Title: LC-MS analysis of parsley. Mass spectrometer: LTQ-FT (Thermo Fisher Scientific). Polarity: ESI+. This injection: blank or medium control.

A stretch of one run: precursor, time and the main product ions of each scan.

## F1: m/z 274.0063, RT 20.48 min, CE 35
peak 120.9558 7; peak 149.1835 15; peak 150.1439 5; peak 157.1389 10; peak 162.9847 25; peak 165.1211 5; peak 172.8515 5; peak 195.0399 7; peak 198.9780 9; peak 202.1336 5; peak 203.1829 9; peak 209.2080 8; peak 217.8091 4; peak 227.8001 14; peak 229.9506 22; peak 231.0336 16; peak 232.7401 64; peak 245.0901 5; peak 245.9532 9; peak 246.8042 8; peak 250.9799 31; peak 255.3059 100; peak 256.1036 90

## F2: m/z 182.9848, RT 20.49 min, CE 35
peak 141.9068 100

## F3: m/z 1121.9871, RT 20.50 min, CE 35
peak 342.6545 6; peak 678.1089 6; peak 684.4255 4; peak 766.2139 8; peak 767.1732 6; peak 778.1825 30; peak 790.2887 5; peak 878.1598 37; peak 879.1025 4; peak 890.2073 43; peak 891.2214 10; peak 970.1631 11; peak 990.1873 100; peak 991.3132 9

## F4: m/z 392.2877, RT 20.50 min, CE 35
peak 149.0666 92; peak 149.9573 100; peak 167.0746 29; peak 167.9997 32; peak 188.8624 12; peak 258.0724 20; peak 260.7665 6; peak 261.8952 39; peak 270.9930 9; peak 278.9142 58; peak 280.1847 9; peak 294.0413 6; peak 301.8047 7; peak 317.9633 7; peak 334.1923 14; peak 346.1774 15; peak 347.0624 31; peak 348.0123 6; peak 350.2477 50; peak 351.3300 16; peak 357.2279 22; peak 363.3878 16; peak 365.1247 6; peak 371.0954 5; peak 372.1696 17; peak 374.1986 41; peak 375.2894 18; peak 381.0596 7

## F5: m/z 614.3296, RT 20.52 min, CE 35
peak 374.0229 10; peak 405.7500 16; peak 464.4164 26; peak 470.3799 6; peak 475.2963 18; peak 500.1135 6; peak 567.7657 15; peak 572.7356 14; peak 577.8813 10; peak 586.9744 10; peak 590.2542 8; peak 595.8436 100

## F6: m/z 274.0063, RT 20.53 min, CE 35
peak 135.0618 17; peak 137.1356 9; peak 149.0678 8; peak 159.9894 5; peak 175.1795 14; peak 189.1618 20; peak 191.2393 6; peak 193.0950 6; peak 194.0513 14; peak 202.1012 8; peak 216.1274 16; peak 217.2625 37; peak 227.1847 6; peak 227.9603 5; peak 230.1601 4; peak 231.1548 12; peak 231.9979 6; peak 233.0555 97; peak 233.9581 8; peak 238.0054 7; peak 241.2500 11; peak 246.1157 10; peak 250.9380 22; peak 253.0540 7; peak 255.2959 71; peak 256.0424 100; peak 257.0801 12

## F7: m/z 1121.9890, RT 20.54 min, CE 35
peak 534.0637 7; peak 554.1395 4; peak 666.3068 6; peak 667.2958 6; peak 678.2244 6; peak 778.1518 16; peak 878.0898 43; peak 879.1641 8; peak 890.2003 45; peak 891.2308 8; peak 990.1130 100; peak 991.2344 15

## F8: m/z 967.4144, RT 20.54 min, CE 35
peak 864.2319 74; peak 929.7035 62; peak 937.9861 56; peak 949.6726 100; peak 952.3943 20

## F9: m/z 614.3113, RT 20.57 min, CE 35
peak 287.2537 14; peak 288.1340 7; peak 464.1656 34; peak 533.7558 23; peak 540.5180 54; peak 542.1485 18; peak 551.6718 47; peak 567.9149 14; peak 568.8164 100; peak 570.6151 16; peak 578.0135 96; peak 587.1208 27; peak 598.0797 8; peak 598.9928 76; peak 604.6062 20

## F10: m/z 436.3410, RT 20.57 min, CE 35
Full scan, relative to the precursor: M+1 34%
peak 278.9952 7; peak 390.0191 8; peak 391.0193 100; peak 394.7623 7; peak 418.1660 12

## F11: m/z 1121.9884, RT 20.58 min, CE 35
peak 655.1772 9; peak 666.2643 8; peak 667.1288 4; peak 765.9985 19; peak 778.3589 9; peak 870.2012 5; peak 878.2150 37; peak 879.2295 9; peak 890.1654 38; peak 990.1206 100; peak 991.2321 17; peak 1008.0801 4

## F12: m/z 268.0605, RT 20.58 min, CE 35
peak 212.1502 100; peak 227.0443 15; peak 244.7585 5; peak 249.9365 25; peak 252.1864 4

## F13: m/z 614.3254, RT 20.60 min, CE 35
peak 488.9097 17; peak 518.8264 9; peak 530.9033 28; peak 567.3519 53; peak 568.0556 33; peak 569.1255 28; peak 572.7300 59; peak 578.9903 15; peak 595.7147 100; peak 596.5726 10; peak 598.6941 10

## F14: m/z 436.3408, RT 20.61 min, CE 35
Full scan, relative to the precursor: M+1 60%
peak 391.0026 100; peak 394.8401 5; peak 417.9032 8

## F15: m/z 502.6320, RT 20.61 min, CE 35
peak 226.0204 9; peak 281.2332 35; peak 371.9779 44; peak 378.9567 9; peak 384.7843 18; peak 402.1215 35; peak 414.3621 14; peak 428.1287 45; peak 438.3688 22; peak 440.9552 13; peak 456.0205 36; peak 457.2776 11; peak 461.1812 50; peak 463.9026 7; peak 464.8049 25; peak 470.8108 16; peak 479.7054 17; peak 484.0742 100; peak 485.2603 27; peak 486.0968 94

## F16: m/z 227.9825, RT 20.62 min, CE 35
peak 186.8738 100; peak 199.1789 5; peak 210.1351 13

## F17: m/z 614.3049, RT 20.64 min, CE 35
peak 243.0893 4; peak 355.2818 10; peak 358.4167 12; peak 359.3111 10; peak 476.9681 9; peak 495.2838 14; peak 506.8167 6; peak 510.5759 8; peak 542.1690 10; peak 560.7862 20; peak 571.8340 5; peak 577.7908 9; peak 586.8445 33; peak 595.8607 100; peak 596.4965 28; peak 597.1730 19; peak 599.7503 15

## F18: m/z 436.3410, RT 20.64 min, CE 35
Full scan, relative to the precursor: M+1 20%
peak 148.9317 6; peak 390.4758 17; peak 391.1340 100; peak 394.9341 5; peak 424.1850 5

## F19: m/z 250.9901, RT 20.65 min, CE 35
peak 117.0065 8; peak 136.0288 15; peak 137.0640 11; peak 175.0611 7; peak 180.1476 8; peak 180.9903 11; peak 190.9504 5; peak 195.1945 5; peak 204.9915 5; peak 206.7633 7; peak 208.8858 24; peak 209.9911 46; peak 222.1620 5; peak 222.9909 10; peak 226.9864 8; peak 228.0176 10; peak 233.0179 100; peak 234.9193 17; peak 235.9701 4

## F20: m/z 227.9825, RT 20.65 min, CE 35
peak 186.9307 100; peak 210.0675 17

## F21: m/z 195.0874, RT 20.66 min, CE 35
peak 133.0515 5; peak 138.0400 100; peak 150.9826 5; peak 176.8873 60; peak 178.9218 4

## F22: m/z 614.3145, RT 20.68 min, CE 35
peak 357.8953 13; peak 442.9762 5; peak 474.0175 6; peak 475.2891 15; peak 499.3967 10; peak 534.2333 26; peak 547.8077 8; peak 560.9708 38; peak 572.4656 56; peak 577.0540 33; peak 578.1537 52; peak 579.0292 12; peak 585.9064 13; peak 587.7905 15; peak 595.9758 100; peak 596.6223 7; peak 604.9528 10; peak 605.7100 12

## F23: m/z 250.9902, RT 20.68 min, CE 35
peak 136.0079 5; peak 175.0466 8; peak 180.0937 9; peak 181.0128 8; peak 191.0583 6; peak 195.1772 5; peak 205.0782 4; peak 209.0365 50; peak 210.0279 26; peak 223.0512 4; peak 226.8853 6; peak 227.8735 12; peak 233.0024 100; peak 235.0300 19

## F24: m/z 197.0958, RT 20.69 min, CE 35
peak 104.9419 100; peak 118.9859 34; peak 178.9992 6

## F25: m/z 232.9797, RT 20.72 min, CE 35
peak 176.9082 4; peak 191.8522 100; peak 209.8148 21; peak 218.0238 12

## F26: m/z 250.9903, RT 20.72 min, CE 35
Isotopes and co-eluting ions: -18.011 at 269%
peak 95.0977 6; peak 116.8971 7; peak 135.9676 12; peak 137.0706 9; peak 174.1117 6; peak 174.9713 14; peak 179.9885 6; peak 190.9363 6; peak 208.9887 41; peak 209.8858 42; peak 226.9735 9; peak 227.8877 7; peak 232.9714 100; peak 234.9726 21

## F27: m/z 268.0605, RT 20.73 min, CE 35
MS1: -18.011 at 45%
peak 212.1414 100; peak 226.9729 16; peak 240.0978 9; peak 244.7720 7; peak 249.9345 34; peak 252.1175 7

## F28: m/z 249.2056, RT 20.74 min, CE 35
peak 101.1049 5; peak 115.0379 21; peak 117.0031 11; peak 133.0920 4; peak 151.1431 5; peak 173.1166 100; peak 175.0520 10; peak 189.0907 5; peak 193.1734 5; peak 203.1006 8; peak 204.9686 6; peak 208.9258 6; peak 221.0096 5; peak 231.0453 33

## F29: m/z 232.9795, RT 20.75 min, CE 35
peak 191.9015 100; peak 209.8001 18; peak 217.9860 12

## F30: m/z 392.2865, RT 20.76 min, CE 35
peak 120.9990 7; peak 149.0122 100; peak 150.0675 31; peak 166.8794 29; peak 278.9061 5; peak 280.2201 19; peak 303.0079 11; peak 328.4028 5; peak 349.3508 6; peak 350.7538 13; peak 364.2127 6; peak 374.1430 20

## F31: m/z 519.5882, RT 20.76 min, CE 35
peak 171.1249 22; peak 269.7260 45; peak 279.2308 25; peak 391.9275 23; peak 392.8940 27; peak 418.1429 15; peak 419.2688 12; peak 428.8792 61; peak 431.0558 25; peak 438.1817 30; peak 438.8785 53; peak 460.1554 25; peak 466.8422 40; peak 473.1429 58; peak 474.1630 100; peak 475.7275 21; peak 476.9097 24; peak 482.8341 29; peak 483.8318 33; peak 486.5913 50; peak 491.6727 57; peak 493.6786 10; peak 501.4354 76; peak 502.2378 48

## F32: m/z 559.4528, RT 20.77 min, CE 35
peak 287.2256 45; peak 310.1690 33; peak 389.1942 28; peak 450.4490 100; peak 460.8091 15; peak 472.0513 26; peak 486.1008 31; peak 495.9410 11; peak 501.4129 11; peak 505.8406 33; peak 513.0174 60; peak 515.8353 15; peak 517.4885 80; peak 529.2609 30; peak 531.8743 23; peak 541.5415 38; peak 542.5267 33; peak 543.6900 21; peak 544.8448 18

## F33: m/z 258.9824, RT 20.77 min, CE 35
peak 174.0142 5; peak 184.9006 5; peak 214.9487 5; peak 217.9840 100; peak 231.0233 9; peak 240.1615 14; peak 241.1002 29

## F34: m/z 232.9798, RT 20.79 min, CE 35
peak 191.8232 100; peak 209.8480 20; peak 217.9138 13

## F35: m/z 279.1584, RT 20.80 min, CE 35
peak 149.0594 25; peak 166.9926 6; peak 204.9056 100; peak 237.8730 18; peak 261.1050 4

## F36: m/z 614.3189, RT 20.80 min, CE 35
peak 199.1884 35; peak 249.0643 9; peak 367.0381 16; peak 369.4536 15; peak 525.4693 19; peak 531.7905 22; peak 532.9657 14; peak 568.7330 33; peak 569.7976 67; peak 572.8022 14; peak 573.9412 25; peak 575.7540 33; peak 586.7170 7; peak 595.7164 100; peak 596.9276 84; peak 603.7925 41; peak 614.3098 49

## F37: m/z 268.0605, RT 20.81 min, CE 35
peak 212.0553 100; peak 226.8884 16; peak 240.0437 6; peak 244.9968 5; peak 250.0287 18; peak 252.2075 5

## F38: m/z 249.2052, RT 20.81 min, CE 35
peak 100.9911 8; peak 114.9892 35; peak 116.9796 13; peak 159.0691 4; peak 172.9542 100; peak 175.0563 13; peak 193.0350 6; peak 203.1517 7; peak 205.0602 7; peak 207.8053 17; peak 208.9270 5; peak 231.0302 48

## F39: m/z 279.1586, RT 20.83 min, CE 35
peak 148.9362 33; peak 166.8952 7; peak 205.0203 100; peak 237.9051 14; peak 261.1375 10

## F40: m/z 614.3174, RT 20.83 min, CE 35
peak 317.1089 16; peak 340.9697 25; peak 358.3438 28; peak 507.8875 33; peak 521.3523 6; peak 524.0869 8; peak 525.8914 19; peak 533.0242 7; peak 540.7071 21; peak 558.7004 6; peak 565.0205 40; peak 568.0010 34; peak 568.8084 16; peak 570.0939 27; peak 572.6658 71; peak 574.0396 18; peak 579.6028 12; peak 586.8430 31; peak 596.0367 100; peak 598.9025 35; peak 600.9388 41; peak 605.7258 15

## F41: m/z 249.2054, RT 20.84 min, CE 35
peak 101.0188 5; peak 114.9037 27; peak 116.9942 8; peak 161.1079 5; peak 173.1558 100; peak 175.1537 10; peak 193.0768 8; peak 203.1079 11; peak 204.9965 6; peak 207.9343 10; peak 208.9616 4; peak 221.0157 5; peak 231.0772 40

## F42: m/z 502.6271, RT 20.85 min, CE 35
peak 324.3485 31; peak 406.0404 10; peak 421.9336 25; peak 429.9404 40; peak 455.9815 7; peak 462.1263 9; peak 471.3728 48; peak 477.0016 21; peak 480.4059 30; peak 484.1183 100; peak 484.9562 36

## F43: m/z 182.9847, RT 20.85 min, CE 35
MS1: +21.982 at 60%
peak 141.9403 100

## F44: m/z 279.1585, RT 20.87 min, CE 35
peak 149.0433 27; peak 167.0026 6; peak 204.8549 100; peak 237.8958 9; peak 261.0507 8

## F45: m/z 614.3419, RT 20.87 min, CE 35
peak 191.1593 44; peak 448.0268 44; peak 466.4398 29; peak 556.2324 11; peak 567.5994 29; peak 569.1212 27; peak 570.0356 38; peak 570.9272 34; peak 573.0791 80; peak 578.0137 60; peak 596.3154 100; peak 599.8260 21; peak 605.7723 61

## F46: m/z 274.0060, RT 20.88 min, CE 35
peak 129.1166 4; peak 132.0134 4; peak 139.0398 6; peak 151.1644 5; peak 157.1667 5; peak 186.1895 9; peak 189.1063 6; peak 213.1945 5; peak 215.1946 10; peak 217.1221 5; peak 218.2576 5; peak 230.7672 13; peak 232.9972 100; peak 244.9960 7; peak 246.1799 7; peak 251.1263 21; peak 257.1453 5; peak 259.1055 5

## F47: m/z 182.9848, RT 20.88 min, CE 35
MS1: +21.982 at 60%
peak 141.8641 100

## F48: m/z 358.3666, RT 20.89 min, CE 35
peak 106.0566 8; peak 314.2590 11; peak 316.8326 6; peak 340.3640 100; peak 341.2922 10

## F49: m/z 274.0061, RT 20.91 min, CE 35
peak 93.0142 6; peak 131.1236 6; peak 149.1249 12; peak 184.8941 5; peak 201.2471 8; peak 204.2222 14; peak 228.0421 13; peak 229.8956 5; peak 231.1149 12; peak 232.1158 9; peak 232.9495 92; peak 246.9237 11; peak 250.8819 19; peak 256.0847 100; peak 257.1466 7; peak 259.1289 5

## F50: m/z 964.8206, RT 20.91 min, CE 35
peak 309.6011 20; peak 874.6047 100

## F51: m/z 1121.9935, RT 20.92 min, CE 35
peak 678.4369 5; peak 778.2628 13; peak 789.9785 12; peak 878.1073 25; peak 879.0769 6; peak 890.1484 40; peak 891.0460 4; peak 990.1023 100; peak 991.3745 15
